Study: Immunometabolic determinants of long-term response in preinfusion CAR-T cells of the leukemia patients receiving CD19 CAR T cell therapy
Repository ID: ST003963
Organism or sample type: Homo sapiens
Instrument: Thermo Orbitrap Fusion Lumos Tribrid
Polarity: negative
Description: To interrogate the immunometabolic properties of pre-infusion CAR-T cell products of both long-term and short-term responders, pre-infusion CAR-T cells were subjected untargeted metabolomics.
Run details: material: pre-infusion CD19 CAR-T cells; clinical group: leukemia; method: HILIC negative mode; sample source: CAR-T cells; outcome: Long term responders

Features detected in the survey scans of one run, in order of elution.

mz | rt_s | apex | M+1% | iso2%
87.9727 | 336 | 1.6e5 | - | -
195.9764 | 336 | 9.8e4 | - | -
96.9876 | 336 | 4.0e4 | - | -
162.9825 | 336 | 3.1e4 | - | -
156.0303 | 338 | 5.7e4 | - | -
144.0303 | 338 | 4.2e4 | - | -
144.9919 | 338 | 3.3e4 | - | -
76.0121 | 338 | 3.1e4 | - | -
88.0065 | 338 | 2.6e4 | - | -
173.0819 | 339 | 1.0e5 | - | -
75.0101 | 339 | 3.7e4 | - | -
75.0105 | 339 | 3.5e4 | - | -
103.0037 | 339 | 2.7e5 | - | -
91.0302 | 339 | 8.5e4 | - | -
104.0100 | 339 | 7.2e4 | - | -
196.8771 | 339 | 2.7e4 | - | -
219.8551 | 340 | 5.0e4 | - | -
96.9696 | 340 | 2.3e5 | - | -
201.8028 | 340 | 1.6e5 | - | -
171.0663 | 340 | 1.1e5 | - | -
187.0977 | 340 | 1.1e5 | - | -
78.9590 | 340 | 1.1e5 | - | -
157.0256 | 340 | 4.2e4 | - | -
127.0765 | 340 | 4.1e4 | - | -
132.9464 | 340 | 4.0e4 | - | -
238.9128 | 340 | 3.6e4 | - | -
229.1081 | 340 | 3.5e4 | - | -
115.0401 | 341 | 2.7e5 | - | -
345.0594 | 341 | 2.4e5 | 12 | 31
132.9002 | 341 | 1.8e5 | - | -
108.9020 | 341 | 1.7e5 | - | -
110.8991 | 341 | 1.2e5 | - | -
172.8425 | 341 | 1.1e5 | - | -
164.8394 | 341 | 1.0e5 | - | -
162.8424 | 341 | 9.7e4 | - | -
150.0422 | 341 | 6.5e4 | - | -
146.8668 | 341 | 6.3e4 | - | -
217.8580 | 341 | 6.2e4 | - | -
144.8697 | 341 | 6.0e4 | - | -
220.9709 | 341 | 6.0e4 | - | -
